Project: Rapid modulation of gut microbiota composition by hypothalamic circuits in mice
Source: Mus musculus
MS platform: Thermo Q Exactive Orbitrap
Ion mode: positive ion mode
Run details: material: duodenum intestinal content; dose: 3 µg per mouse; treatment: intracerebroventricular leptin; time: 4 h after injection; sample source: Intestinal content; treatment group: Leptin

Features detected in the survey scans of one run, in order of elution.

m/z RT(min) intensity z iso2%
211.1076 4.05 1.6e5 - -
533.3230 4.05 1.6e5 - -
545.2927 4.05 1.6e5 - -
514.2835 4.05 1.3e5 1 -
335.2324 4.05 1.0e5 - -
503.3157 4.05 1.0e5 - -
562.3193 4.05 7.4e4 - -
364.1863 4.05 7.0e4 - -
107.0604 4.05 4.3e4 - -
199.1805 4.05 4.1e4 - -
170.0924 4.05 3.5e4 - -
686.3868 4.05 3.4e4 - -
661.3183 4.10 1.9e5 1 -
543.2586 4.10 8.3e4 - -
526.2641 4.10 7.8e4 - -
373.3502 4.10 5.5e4 - -
383.2284 4.10 4.7e4 - -
236.2008 4.10 4.2e4 - -
319.1498 4.10 3.9e4 - -
182.0923 4.10 3.4e4 - -
226.1225 4.16 1.1e6 1 -
227.1388 4.16 1.0e6 1 -
122.0964 4.16 9.5e5 1 -
601.3188 4.16 3.1e5 1 -
222.1851 4.16 2.3e5 - -
212.1180 4.16 1.5e5 1 -
360.1915 4.16 1.2e5 - -
134.0600 4.16 1.0e5 - -
246.1697 4.16 8.3e4 - -
100.0392 4.16 5.5e4 - -
180.1381 4.21 2.6e5 - -
387.1869 4.21 2.1e5 - -
329.1814 4.21 2.0e5 - -
534.3088 4.21 1.7e5 - -
196.1120 4.21 1.6e5 - -
348.1760 4.21 1.1e5 - -
557.2930 4.21 8.7e4 - -
788.5431 4.21 8.4e4 - -
461.2233 4.21 7.0e4 - -
244.0813 4.21 6.8e4 - -
176.1134 4.21 4.7e4 - -
391.1642 4.21 4.5e4 - -
402.2423 4.21 3.3e4 - -
173.1324 4.27 7.6e5 - -
375.1868 4.27 3.5e5 - -
104.0528 4.27 2.5e5 - -
226.1435 4.27 2.1e5 - -
155.1065 4.27 2.0e5 - -
326.1091 4.27 1.5e5 - -
359.1917 4.27 1.3e5 - -
131.0855 4.27 1.3e5 - -
496.3267 4.27 1.1e5 - -
392.2133 4.27 7.2e4 - -
238.1433 4.27 6.9e4 - -
490.4249 4.27 6.7e4 - -
315.2639 4.27 5.7e4 - -
513.3528 4.27 4.9e4 - -
105.0698 4.27 4.3e4 - -
151.0865 4.27 3.2e4 - -
100.0756 4.32 1.3e6 - -
320.1599 4.32 1.2e6 1 -
60.0446 4.32 4.1e5 - -
215.1387 4.32 4.0e5 - -
792.5749 4.32 3.4e5 1 -
601.3549 4.32 2.8e5 1 -
261.1076 4.32 2.4e5 - -
219.0973 4.32 1.9e5 - -
66.0340 4.32 1.8e5 - -
405.2126 4.32 1.6e5 - -
417.2337 4.32 1.4e5 - -
581.3649 4.32 1.4e5 1 -
293.1854 4.32 1.2e5 - -
150.0549 4.32 1.1e5 - -
526.2865 4.32 7.5e4 - -
330.2997 4.32 7.5e4 - -
360.1646 4.32 6.9e4 - -
186.2214 4.32 6.5e4 - -
412.1896 4.32 6.1e4 - -
148.0602 4.32 6.0e4 - -
506.2605 4.32 4.5e4 - -
516.2982 4.32 3.6e4 - -
766.5585 4.37 9.3e5 1 -
269.1006 4.37 7.2e5 - -
446.3988 4.37 5.8e5 - -
764.5425 4.37 5.2e5 1 -
188.2007 4.37 4.7e5 - -
357.2126 4.37 3.3e5 - -
312.1296 4.37 2.4e5 - -
343.1969 4.37 2.1e5 - -
316.2299 4.37 2.1e5 - -
472.2762 4.37 1.9e5 - -
67.0248 4.37 1.6e5 - -
794.5884 4.37 1.6e5 1 -
513.3012 4.37 1.4e5 - -
342.1808 4.37 1.4e5 - -
427.2544 4.37 1.2e5 - -
244.1288 4.37 1.1e5 - -
148.0498 4.37 1.1e5 - -
204.1493 4.37 8.7e4 - -
345.1763 4.37 8.0e4 - -
458.2600 4.37 7.4e4 - -
155.0814 4.37 7.2e4 - -
168.1230 4.37 5.3e4 - -
150.1276 4.37 5.0e4 - -
431.3701 4.37 4.8e4 - -
251.1850 4.37 4.4e4 - -
400.3203 4.37 4.4e4 - -
97.0760 4.37 4.2e4 - -
156.0720 4.37 3.9e4 - -
222.1346 4.37 3.7e4 - -
373.2074 4.43 5.1e5 1 -
62.0603 4.43 1.8e5 - -
121.0396 4.43 1.5e5 - -
180.0876 4.43 6.0e4 - -
404.1420 4.48 1.4e6 1 -
444.3831 4.48 9.3e5 1 -
361.1712 4.48 3.6e5 - -
414.3361 4.48 3.0e5 - -
432.3831 4.48 1.8e5 - -
883.5536 4.48 1.8e5 1 -
615.3704 4.48 1.5e5 - -
470.2603 4.48 1.4e5 - -
557.3283 4.48 1.2e5 - -
314.2143 4.48 9.3e4 - -
197.0918 4.48 5.9e4 - -
272.1600 4.54 9.4e5 1 -
154.0720 4.54 6.9e5 - -
885.5701 4.54 5.1e5 1 15
110.0348 4.54 5.1e5 - -
60.0810 4.54 4.3e5 - -
372.3464 4.54 3.1e5 - -
401.2389 4.54 2.6e5 - -
182.1034 4.54 2.0e5 - -
68.2698 4.54 1.6e5 - -
197.0779 4.54 1.5e5 - -
196.1696 4.54 1.2e5 - -
838.5503 4.54 8.3e4 - -
158.0963 4.54 8.3e4 - -
295.0657 4.54 7.7e4 - -
310.3098 4.54 4.4e4 - -
137.0886 4.59 1.3e6 - -
274.0806 4.59 1.1e6 - -
178.1336 4.59 8.5e5 - -
159.0276 4.59 7.4e5 - -
137.0575 4.59 5.1e5 - -
119.0351 4.59 4.7e5 - -
250.1043 4.59 3.9e5 - -
273.0685 4.59 2.9e5 - -
442.3672 4.59 2.2e5 1 -
160.0617 4.59 2.1e5 - -
136.0377 4.59 1.7e5 - -
138.0296 4.59 1.6e5 - -
290.1342 4.59 1.1e5 - -
135.0662 4.59 9.7e4 - -
230.2476 4.59 9.7e4 - -
94.0396 4.59 9.3e4 - -
198.0984 4.59 7.3e4 - -
119.0326 4.59 7.1e4 - -
809.5168 4.59 7.1e4 - -
284.0805 4.59 5.3e4 - -
372.3102 4.59 3.8e4 - -
170.0744 4.64 7.9e5 - -
480.3536 4.64 5.1e5 1 -
652.3372 4.64 4.9e5 1 -
650.3213 4.64 3.8e5 1 -
175.0016 4.64 2.8e5 - -
288.1984 4.64 9.9e4 - -
342.2996 4.64 9.5e4 - -
332.2976 4.64 7.7e4 - -
117.1022 4.64 5.0e4 - -
62.0432 4.64 3.9e4 - -
83.0495 4.64 3.6e4 - -
387.2232 4.69 7.0e5 1 -
430.3673 4.69 4.9e5 1 -
60.0446 4.69 4.6e5 - -
96.0637 4.69 4.2e5 - -
83.0804 4.69 2.5e5 - -
397.2439 4.69 1.8e5 - -
300.2891 4.69 1.5e5 - -
432.2085 4.69 1.2e5 - -
324.2888 4.69 1.1e5 - -
155.0814 4.69 9.0e4 - -
125.0711 4.69 9.0e4 - -
195.1491 4.69 8.3e4 - -
82.0526 4.69 7.9e4 - -
502.4976 4.69 7.3e4 - -
488.2167 4.69 5.7e4 - -
86.0712 4.69 4.9e4 - -
226.1647 4.69 4.3e4 - -
160.1695 4.75 1.4e6 1 -
150.1275 4.75 4.2e5 - -
331.0954 4.75 1.6e5 - -
500.3068 4.75 1.2e5 - -
276.1009 4.75 1.0e5 - -
488.2706 4.75 9.6e4 - -
513.2667 4.75 9.0e4 - -
190.1335 4.75 8.3e4 - -
189.1232 4.75 5.7e4 - -
359.3345 4.75 5.2e4 - -
108.0807 4.75 4.4e4 - -
